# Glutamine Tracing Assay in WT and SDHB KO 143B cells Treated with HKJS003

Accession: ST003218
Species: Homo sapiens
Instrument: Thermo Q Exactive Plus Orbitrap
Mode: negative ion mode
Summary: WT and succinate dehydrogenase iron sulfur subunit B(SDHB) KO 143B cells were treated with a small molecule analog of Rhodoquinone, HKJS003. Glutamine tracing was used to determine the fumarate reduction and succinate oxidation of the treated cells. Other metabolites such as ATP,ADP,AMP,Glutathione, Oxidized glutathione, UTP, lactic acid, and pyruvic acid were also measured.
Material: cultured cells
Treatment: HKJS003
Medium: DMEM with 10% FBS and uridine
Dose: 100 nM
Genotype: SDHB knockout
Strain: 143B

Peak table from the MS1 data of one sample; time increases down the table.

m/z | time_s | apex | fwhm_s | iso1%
139.006 | 408 | 6.8e4 | 10 | -
219.099 | 408 | 5.3e4 | 9 | -
225.055 | 408 | 5.3e4 | 14 | -
391.155 | 410 | 4.2e5 | 16 | -
168.077 | 410 | 3.1e5 | 19 | -
187.108 | 410 | 1.8e5 | 13 | -
154.061 | 410 | 9.7e4 | 30 | -
238.025 | 410 | 8.6e4 | 16 | -
207.012 | 410 | 8.1e4 | 109 | -
362.018 | 410 | 8.0e4 | 12 | -
152.001 | 410 | 7.7e4 | 17 | -
252.100 | 410 | 7.6e4 | 40 | -
300.026 | 410 | 7.4e4 | 21 | -
135.011 | 410 | 7.4e4 | 17 | -
528.241 | 410 | 7.0e4 | 20 | -
132.029 | 410 | 6.7e4 | 9 | -
257.116 | 410 | 6.3e4 | 23 | -
249.089 | 410 | 6.2e4 | 19 | -
130.050 | 410 | 5.9e4 | 22 | -
280.096 | 410 | 5.1e4 | 6 | -
406.903 | 410 | 8.7e4 | 20 | 20
514.225 | 410 | 7.6e4 | 20 | -
110.035 | 411 | 4.6e5 | 37 | -
90.008 | 411 | 4.3e5 | 88 | -
93.008 | 411 | 3.9e5 | 7 | -
99.019 | 411 | 3.9e5 | 26 | -
198.078 | 411 | 3.8e5 | 50 | -
163.039 | 411 | 3.6e5 | 14 | -
125.035 | 411 | 3.4e5 | 50 | -
213.089 | 411 | 2.8e5 | 24 | -
158.046 | 411 | 2.5e5 | 17 | -
119.049 | 411 | 2.4e5 | 14 | -
114.019 | 411 | 2.3e5 | 91 | -
111.055 | 411 | 2.3e5 | 30 | -
150.030 | 411 | 2.3e5 | 17 | -
96.055 | 411 | 2.0e5 | 25 | -
150.055 | 411 | 1.8e5 | 11 | -
135.067 | 411 | 1.5e5 | 24 | -
212.056 | 411 | 1.5e5 | 14 | -
421.079 | 411 | 1.4e5 | 20 | 34
132.019 | 411 | 1.4e5 | 16 | -
564.184 | 411 | 1.3e5 | 12 | 37
193.073 | 411 | 1.3e5 | 20 | -
336.899 | 411 | 1.1e5 | 17 | 34
789.235 | 411 | 1.1e5 | 13 | -
432.010 | 411 | 1.1e5 | 14 | 17
177.041 | 411 | 9.7e4 | 23 | -
203.057 | 411 | 9.7e4 | 16 | -
332.135 | 411 | 7.9e4 | 10 | -
175.072 | 411 | 7.9e4 | 19 | -
189.115 | 411 | 6.8e4 | 10 | -
253.997 | 411 | 5.8e4 | 6 | -
255.035 | 411 | 5.2e4 | 11 | -
485.134 | 411 | 5.2e4 | 27 | -
361.141 | 411 | 2.0e5 | 10 | 25
95.024 | 413 | 4.5e5 | 39 | -
172.062 | 413 | 4.5e5 | 29 | -
189.078 | 413 | 4.4e5 | 85 | -
121.040 | 413 | 4.1e5 | 49 | -
177.077 | 413 | 3.7e5 | 49 | -
187.062 | 413 | 3.6e5 | 48 | -
146.071 | 413 | 3.6e5 | 30 | -
138.066 | 413 | 3.4e5 | 24 | -
173.082 | 413 | 3.4e5 | 72 | -
119.024 | 413 | 3.3e5 | 37 | -
134.071 | 413 | 3.1e5 | 7 | -
116.024 | 413 | 2.8e5 | 24 | -
117.020 | 413 | 2.7e5 | 7 | -
184.062 | 413 | 2.6e5 | 98 | -
216.089 | 413 | 2.5e5 | 66 | -
201.078 | 413 | 2.4e5 | 66 | -
196.062 | 413 | 2.4e5 | 24 | -
135.055 | 413 | 2.1e5 | 23 | -
161.082 | 413 | 2.1e5 | 68 | -
166.061 | 413 | 2.1e5 | 29 | -
97.039 | 413 | 2.1e5 | 118 | -
174.078 | 413 | 2.0e5 | 16 | -
123.019 | 413 | 2.0e5 | 49 | -
120.019 | 413 | 2.0e5 | 25 | -
225.089 | 413 | 1.9e5 | 19 | -
119.060 | 413 | 1.9e5 | 29 | -
232.925 | 413 | 1.9e5 | 41 | -
147.030 | 413 | 1.8e5 | 16 | -
228.089 | 413 | 1.8e5 | 24 | -
181.063 | 413 | 1.7e5 | 13 | -
138.030 | 413 | 1.7e5 | 53 | -
151.050 | 413 | 1.6e5 | 29 | -
191.093 | 413 | 1.5e5 | 26 | -
237.089 | 413 | 1.5e5 | 22 | -
98.035 | 413 | 1.5e5 | 35 | -
159.030 | 413 | 1.5e5 | 14 | -
169.051 | 413 | 1.4e5 | 23 | -
243.100 | 413 | 1.2e5 | 23 | -
148.062 | 413 | 1.2e5 | 24 | -
602.154 | 413 | 1.2e5 | 14 | 37
108.044 | 413 | 1.0e5 | 49 | -
222.044 | 413 | 1.0e5 | 15 | -
392.158 | 413 | 1.0e5 | 14 | 8
137.046 | 413 | 9.8e4 | 23 | -
134.060 | 413 | 9.3e4 | 20 | -
196.028 | 413 | 8.5e4 | 13 | -
149.035 | 413 | 8.3e4 | 20 | -
220.083 | 413 | 8.1e4 | 5 | -
146.046 | 413 | 7.9e4 | 11 | -
84.044 | 413 | 7.8e4 | 6 | -
245.114 | 413 | 7.6e4 | 10 | -
119.043 | 413 | 7.1e4 | 6 | -
78.958 | 413 | 7.1e4 | 43 | -
113.060 | 413 | 5.9e4 | 50 | -
156.066 | 413 | 5.8e4 | 9 | -
264.100 | 413 | 5.7e4 | 19 | -
141.066 | 413 | 5.6e4 | 6 | -
222.078 | 413 | 5.0e4 | 40 | -
608.162 | 413 | 1.0e5 | 19 | -
396.146 | 413 | 6.0e4 | 26 | 23
599.133 | 413 | 5.8e4 | 11 | 44
151.060 | 414 | 4.7e5 | 16 | -
115.075 | 414 | 4.7e5 | 68 | -
170.996 | 414 | 2.3e5 | 29 | -
283.069 | 414 | 1.4e5 | 17 | -
406.108 | 414 | 1.1e5 | 19 | -
103.998 | 414 | 1.0e5 | 120 | -
105.018 | 414 | 9.4e4 | 22 | -
333.013 | 414 | 8.5e4 | 10 | -
248.054 | 414 | 8.2e4 | 25 | -
126.055 | 414 | 8.1e4 | 46 | -
165.019 | 414 | 6.9e4 | 49 | -
259.130 | 415 | 8.4e4 | 14 | -
214.019 | 415 | 8.2e4 | 13 | -
155.107 | 415 | 7.5e4 | 99 | -
101.060 | 417 | 3.4e5 | 184 | -
76.003 | 417 | 2.2e5 | 17 | -
176.046 | 417 | 9.4e4 | 29 | -
153.030 | 417 | 8.3e4 | 30 | -
91.039 | 417 | 7.2e4 | 16 | -
155.045 | 417 | 5.5e4 | 16 | -
190.073 | 418 | 2.5e5 | 23 | -
214.073 | 418 | 2.2e5 | 30 | -
164.046 | 418 | 1.9e5 | 48 | -
117.020 | 418 | 1.8e5 | 7 | -
156.056 | 418 | 1.7e5 | 43 | -
164.082 | 418 | 1.5e5 | 30 | -
94.029 | 418 | 1.4e5 | 121 | -
162.078 | 418 | 1.3e5 | 17 | -
211.073 | 418 | 1.2e5 | 32 | -
137.986 | 418 | 1.2e5 | 39 | -
230.105 | 418 | 1.1e5 | 17 | -
229.084 | 418 | 1.1e5 | 9 | -
158.035 | 418 | 1.1e5 | 24 | -
241.084 | 418 | 1.0e5 | 9 | -
188.094 | 418 | 9.7e4 | 7 | -
223.074 | 418 | 9.5e4 | 13 | -
187.081 | 418 | 8.4e4 | 6 | -
115.029 | 418 | 7.8e4 | 22 | -
230.068 | 418 | 7.1e4 | 20 | -
217.073 | 418 | 7.1e4 | 6 | -
219.088 | 418 | 6.8e4 | 9 | -
223.109 | 418 | 6.5e4 | 17 | -
117.045 | 418 | 6.4e4 | 29 | -
201.089 | 418 | 6.2e4 | 6 | -
220.046 | 418 | 6.0e4 | 13 | -
246.100 | 418 | 5.5e4 | 17 | -
238.085 | 418 | 5.4e4 | 4 | -
92.032 | 418 | 5.3e4 | 14 | -
72.008 | 418 | 5.3e4 | 30 | -
95.060 | 418 | 5.0e4 | 20 | -
173.046 | 420 | 2.8e5 | 62 | -
183.067 | 420 | 2.0e5 | 43 | -
108.056 | 420 | 1.9e5 | 79 | -
174.067 | 420 | 1.7e5 | 26 | -
89.013 | 420 | 1.4e5 | 23 | -
158.071 | 420 | 1.3e5 | 88 | -
203.051 | 420 | 1.3e5 | 24 | -
142.040 | 420 | 1.2e5 | 23 | -
176.082 | 420 | 1.1e5 | 24 | -
172.070 | 420 | 8.6e4 | 9 | -
108.032 | 420 | 7.0e4 | 17 | -
126.019 | 420 | 5.7e4 | 19 | -
142.050 | 420 | 5.5e4 | 30 | -
106.036 | 420 | 5.1e4 | 9 | -
133.065 | 420 | 5.0e4 | 9 | -
258.015 | 420 | 6.5e4 | 12 | -
135.044 | 421 | 4.3e5 | 45 | -
212.094 | 421 | 1.6e5 | 49 | -
104.024 | 421 | 1.0e5 | 26 | -
242.105 | 421 | 1.0e5 | 33 | -
176.057 | 421 | 9.7e4 | 32 | -
227.104 | 421 | 8.9e4 | 9 | -
94.040 | 421 | 8.8e4 | 7 | -
162.030 | 421 | 8.8e4 | 39 | -
79.029 | 421 | 6.5e4 | 16 | -
144.019 | 421 | 6.1e4 | 12 | -
253.084 | 421 | 5.9e4 | 37 | -
84.019 | 421 | 5.7e4 | 7 | -
159.102 | 421 | 5.5e4 | 6 | -
93.045 | 421 | 5.4e4 | 7 | -
215.068 | 421 | 5.3e4 | 7 | -
153.091 | 421 | 5.0e4 | 30 | -
308.013 | 423 | 1.3e5 | 12 | -
360.130 | 424 | 1.1e5 | 10 | 20
